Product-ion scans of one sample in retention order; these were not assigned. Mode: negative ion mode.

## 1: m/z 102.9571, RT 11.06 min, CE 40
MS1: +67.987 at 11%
- 70-100%: 100.961
- 30-70%: 99.926
- 10-30%: 61.988
- 0-10%: 52.900, 57.034, 59.014, 73.048, 74.024

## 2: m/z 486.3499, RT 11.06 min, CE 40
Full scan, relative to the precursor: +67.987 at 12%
- 70-100%: 284.289
- 30-70%: 283.285
- 10-30%: 78.959, 282.282
- 0-10%: 142.018, 156.006, 201.055, 202.951, 219.065, 283.254, 284.259, 285.264, 286.263

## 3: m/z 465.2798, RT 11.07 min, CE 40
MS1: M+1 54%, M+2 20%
- 70-100%: 267.232, 268.235
- 30-70%: 269.239
- 10-30%: 78.959
- 0-10%: 140.011, 152.995, 196.037, 214.048, 270.242

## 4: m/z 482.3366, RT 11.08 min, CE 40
- 70-100%: 282.282
- 30-70%: 281.278, 283.286
- 10-30%: 78.959, 200.954, 280.276, 281.247, 282.251, 283.254, 284.258, 284.289
- 0-10%: 134.963, 142.018, 279.272

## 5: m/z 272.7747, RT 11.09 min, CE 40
- 70-100%: 126.905
- 10-30%: 270.777, 272.775

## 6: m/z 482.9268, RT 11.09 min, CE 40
- 70-100%: 282.282
- 30-70%: 281.279, 283.286
- 10-30%: 78.959, 200.954, 280.276, 283.254, 284.289
- 0-10%: 142.018, 279.272, 281.245, 282.251, 284.258, 285.261

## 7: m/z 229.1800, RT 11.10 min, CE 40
- 70-100%: 112.986
- 10-30%: 59.013, 68.995
- 0-10%: 87.009, 182.988, 183.175

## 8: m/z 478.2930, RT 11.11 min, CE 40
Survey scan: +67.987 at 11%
- 70-100%: 281.248, 282.251
- 10-30%: 78.959, 280.235, 283.255
- 0-10%: 68.996, 112.986, 140.012, 152.995, 156.005, 196.037, 214.048, 279.232, 280.275

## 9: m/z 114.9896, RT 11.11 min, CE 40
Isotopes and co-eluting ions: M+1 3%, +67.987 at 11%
- 70-100%: 68.996
- 0-10%: 69.999, 84.991, 99.926, 112.986, 113.003

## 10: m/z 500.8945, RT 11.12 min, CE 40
- 70-100%: 298.305, 299.308
- 30-70%: 200.954, 297.301
- 10-30%: 78.959, 202.951, 305.247
- 0-10%: 68.996, 140.011, 142.018, 156.006, 201.055

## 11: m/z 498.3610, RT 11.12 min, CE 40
- 70-100%: 297.301, 298.305
- 30-70%: 78.959, 200.954, 296.297, 299.308
- 10-30%: 142.018, 295.292
- 0-10%: 68.996, 112.986, 141.015, 156.006, 201.054, 219.065

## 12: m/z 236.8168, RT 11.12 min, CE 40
- 70-100%: 126.905
- 30-70%: 236.817
- 0-10%: 50.924, 58.059, 89.043, 92.069, 93.024, 121.029, 234.816

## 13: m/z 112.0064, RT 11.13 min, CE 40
- 70-100%: 68.996
- 0-10%: 84.991

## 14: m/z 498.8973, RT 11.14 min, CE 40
- 70-100%: 297.301, 298.305
- 30-70%: 200.954, 296.297, 299.308
- 10-30%: 78.959, 295.294
- 0-10%: 68.996, 112.986, 142.019, 156.005, 201.054, 202.951, 219.065

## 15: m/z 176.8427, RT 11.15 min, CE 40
- 70-100%: 176.843
- 10-30%: 118.966, 146.961
- 0-10%: 79.895, 141.983, 147.964, 163.060

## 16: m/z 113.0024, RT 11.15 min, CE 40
- 70-100%: 68.996
- 0-10%: 84.991, 113.002

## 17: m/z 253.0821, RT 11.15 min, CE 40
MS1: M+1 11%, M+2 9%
- 70-100%: 253.082
- 0-10%: 68.995, 87.009, 89.931, 107.075, 112.016, 112.986, 160.872, 166.910, 206.082, 211.018

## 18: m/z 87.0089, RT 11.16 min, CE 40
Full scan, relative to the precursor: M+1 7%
- 70-100%: 87.009
- 10-30%: 55.866, 75.274

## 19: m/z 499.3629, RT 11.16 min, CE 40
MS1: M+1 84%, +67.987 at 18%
- 70-100%: 298.305, 299.308
- 30-70%: 297.301
- 10-30%: 78.959, 200.954, 296.298
- 0-10%: 142.018, 156.006, 201.054, 202.951, 219.065, 295.292

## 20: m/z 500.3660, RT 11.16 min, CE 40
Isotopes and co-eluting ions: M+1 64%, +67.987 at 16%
- 70-100%: 298.305, 299.308
- 30-70%: 297.301
- 10-30%: 78.959, 200.954, 305.248
- 0-10%: 68.996, 112.986, 142.018, 156.005, 201.054, 202.951, 219.065, 296.298

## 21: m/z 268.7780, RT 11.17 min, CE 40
- 70-100%: 126.905
- 10-30%: 268.778

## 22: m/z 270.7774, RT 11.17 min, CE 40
- 70-100%: 126.905
- 10-30%: 270.777
- 0-10%: 268.778

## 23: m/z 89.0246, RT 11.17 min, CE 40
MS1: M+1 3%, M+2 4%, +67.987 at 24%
- 70-100%: 89.025
- 0-10%: 57.295, 59.013, 64.462, 87.009

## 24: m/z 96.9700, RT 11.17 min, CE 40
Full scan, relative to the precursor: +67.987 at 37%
- 70-100%: 78.959
- 10-30%: 96.970
- 0-10%: 77.965

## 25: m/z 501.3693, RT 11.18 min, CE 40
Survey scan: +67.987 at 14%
- 70-100%: 299.308
- 30-70%: 298.305
- 10-30%: 78.959, 297.301, 305.247
- 0-10%: 68.996, 142.018, 156.005, 201.054, 219.066, 306.250

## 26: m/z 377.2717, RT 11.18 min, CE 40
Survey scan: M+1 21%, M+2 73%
- 70-100%: 311.168
- 30-70%: 146.961, 174.955
- 10-30%: 61.988, 78.959, 96.961, 112.986
- 0-10%: 59.014, 61.889, 62.935, 68.995, 111.864, 189.019

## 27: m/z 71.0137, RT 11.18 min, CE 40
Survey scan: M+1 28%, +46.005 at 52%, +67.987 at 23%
- 70-100%: 71.014
- 0-10%: 53.003, 61.087, 68.995

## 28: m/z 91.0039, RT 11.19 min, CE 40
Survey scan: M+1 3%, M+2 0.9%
- 70-100%: 89.024
- 10-30%: 53.015, 65.920, 66.093

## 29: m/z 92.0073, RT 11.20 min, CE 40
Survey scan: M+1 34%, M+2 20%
- 70-100%: 58.164, 61.925, 65.014, 69.854, 71.203, 88.630

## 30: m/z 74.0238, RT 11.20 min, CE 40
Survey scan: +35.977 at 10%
- 70-100%: 74.024
- 0-10%: 55.010, 56.013, 63.095, 72.008, 72.017

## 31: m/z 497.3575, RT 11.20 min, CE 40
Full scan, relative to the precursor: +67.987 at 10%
- 70-100%: 296.298, 297.301
- 30-70%: 295.294, 298.305
- 10-30%: 78.959, 294.289, 299.308
- 0-10%: 142.018, 156.005, 200.954, 201.054, 219.065

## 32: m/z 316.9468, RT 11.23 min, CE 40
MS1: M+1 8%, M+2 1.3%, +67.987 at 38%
- 70-100%: 112.986

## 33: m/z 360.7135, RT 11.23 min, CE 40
- 70-100%: 126.905
- 10-30%: 360.714
- 0-10%: 61.988, 193.159, 291.199

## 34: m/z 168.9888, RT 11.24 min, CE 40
- 70-100%: 97.067, 125.097
- 30-70%: 68.996, 69.035, 73.031, 83.050, 85.030, 91.901, 100.961, 104.847, 125.061, 168.989

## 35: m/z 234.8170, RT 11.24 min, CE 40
- 70-100%: 126.905
- 30-70%: 233.153, 234.817
- 0-10%: 73.029, 87.925, 96.970, 100.926, 103.921

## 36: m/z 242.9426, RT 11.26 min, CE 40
- 70-100%: 146.961
- 30-70%: 59.013
- 10-30%: 174.955
- 0-10%: 56.031, 76.039, 87.009, 118.965, 181.159

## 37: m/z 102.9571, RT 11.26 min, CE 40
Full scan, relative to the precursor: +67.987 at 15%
- 70-100%: 100.961
- 30-70%: 99.926
- 10-30%: 57.034, 61.988
- 0-10%: 59.014, 74.024

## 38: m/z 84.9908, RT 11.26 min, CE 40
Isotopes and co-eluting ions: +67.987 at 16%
- 70-100%: 84.991
- 10-30%: 73.625, 76.892

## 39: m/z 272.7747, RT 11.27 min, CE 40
- 70-100%: 126.905
- 10-30%: 270.778, 272.775

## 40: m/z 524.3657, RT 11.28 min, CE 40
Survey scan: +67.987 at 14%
- 70-100%: 78.959, 323.308, 324.311
- 30-70%: 322.305
- 10-30%: 142.018, 152.995, 156.005, 321.299, 325.316
- 0-10%: 61.020, 68.995, 112.986, 201.055, 281.246

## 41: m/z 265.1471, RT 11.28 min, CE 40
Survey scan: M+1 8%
- 70-100%: 96.961
- 30-70%: 265.147
- 0-10%: 59.014, 61.988, 82.898, 84.881, 97.030, 117.046, 175.112, 194.082, 204.102, 236.128

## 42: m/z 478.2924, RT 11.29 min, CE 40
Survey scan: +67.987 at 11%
- 70-100%: 281.248, 282.251
- 10-30%: 78.959, 283.254
- 0-10%: 140.011, 152.995, 156.006, 196.038, 214.048, 280.235

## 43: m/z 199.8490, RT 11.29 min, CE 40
- 70-100%: 57.975
- 0-10%: 59.014, 61.988, 139.112, 183.102

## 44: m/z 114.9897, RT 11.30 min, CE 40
- 70-100%: 68.996
- 0-10%: 69.999, 84.991, 99.926, 112.986, 113.003

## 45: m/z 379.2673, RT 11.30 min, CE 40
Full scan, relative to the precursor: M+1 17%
- 70-100%: 61.988, 96.960, 311.168
- 30-70%: 174.956
- 10-30%: 146.961, 265.048

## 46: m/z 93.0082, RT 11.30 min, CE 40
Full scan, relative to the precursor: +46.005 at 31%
- 70-100%: 66.010, 93.010

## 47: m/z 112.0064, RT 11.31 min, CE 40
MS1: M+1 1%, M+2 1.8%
- 70-100%: 68.996
- 0-10%: 84.991

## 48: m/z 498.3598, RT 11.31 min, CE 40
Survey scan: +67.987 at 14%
- 70-100%: 297.301, 298.305
- 30-70%: 296.298, 299.308
- 10-30%: 78.959, 295.294
- 0-10%: 142.018, 156.005, 201.054, 219.065

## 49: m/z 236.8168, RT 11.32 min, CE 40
- 70-100%: 126.905
- 30-70%: 236.817
- 10-30%: 234.817
- 0-10%: 62.068, 68.017, 68.995, 121.029, 231.227

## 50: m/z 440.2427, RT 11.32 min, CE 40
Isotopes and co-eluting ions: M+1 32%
- 70-100%: 78.959
- 30-70%: 397.189
- 10-30%: 96.961, 152.995, 156.005, 208.097
- 0-10%: 59.014, 61.988, 68.996, 365.161, 385.801

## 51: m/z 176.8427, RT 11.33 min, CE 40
- 70-100%: 176.843
- 10-30%: 146.961
- 0-10%: 95.864, 118.966, 147.965, 156.012

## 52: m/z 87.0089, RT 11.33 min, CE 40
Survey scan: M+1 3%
- 70-100%: 87.009
- 10-30%: 71.287, 71.894, 77.291, 78.444

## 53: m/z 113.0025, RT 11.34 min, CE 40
- 70-100%: 68.996
- 0-10%: 84.991, 113.002

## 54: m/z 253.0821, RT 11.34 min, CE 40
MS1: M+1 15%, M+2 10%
- 70-100%: 253.082
- 0-10%: 68.996, 80.074, 107.907, 112.015, 112.986, 160.874, 206.080

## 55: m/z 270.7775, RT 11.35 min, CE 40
- 70-100%: 126.905
- 10-30%: 270.777
- 0-10%: 268.778

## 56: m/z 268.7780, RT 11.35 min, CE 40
- 70-100%: 126.905
- 10-30%: 268.778

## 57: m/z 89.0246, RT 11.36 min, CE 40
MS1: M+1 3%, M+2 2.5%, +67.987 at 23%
- 70-100%: 89.025
- 0-10%: 71.014, 87.009

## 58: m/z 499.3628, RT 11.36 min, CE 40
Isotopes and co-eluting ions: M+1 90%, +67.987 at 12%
- 70-100%: 297.301, 298.305, 299.308
- 10-30%: 78.959, 296.298
- 0-10%: 142.018, 156.005, 201.054, 219.065, 295.294

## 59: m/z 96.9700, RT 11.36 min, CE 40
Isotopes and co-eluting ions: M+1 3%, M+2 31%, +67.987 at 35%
- 70-100%: 78.959
- 10-30%: 96.970
- 0-10%: 77.965

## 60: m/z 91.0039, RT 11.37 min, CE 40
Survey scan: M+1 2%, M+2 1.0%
- 70-100%: 89.025
- 10-30%: 56.387, 59.925

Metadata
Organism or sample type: Caenorhabditis elegans
Fraction: 4-4.5 min
Treatment: heat shock
Method: negative mode
Run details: fractionation: fraction 4-4.5 min
Study: Heatshock response of C. elegans using IROA (II)
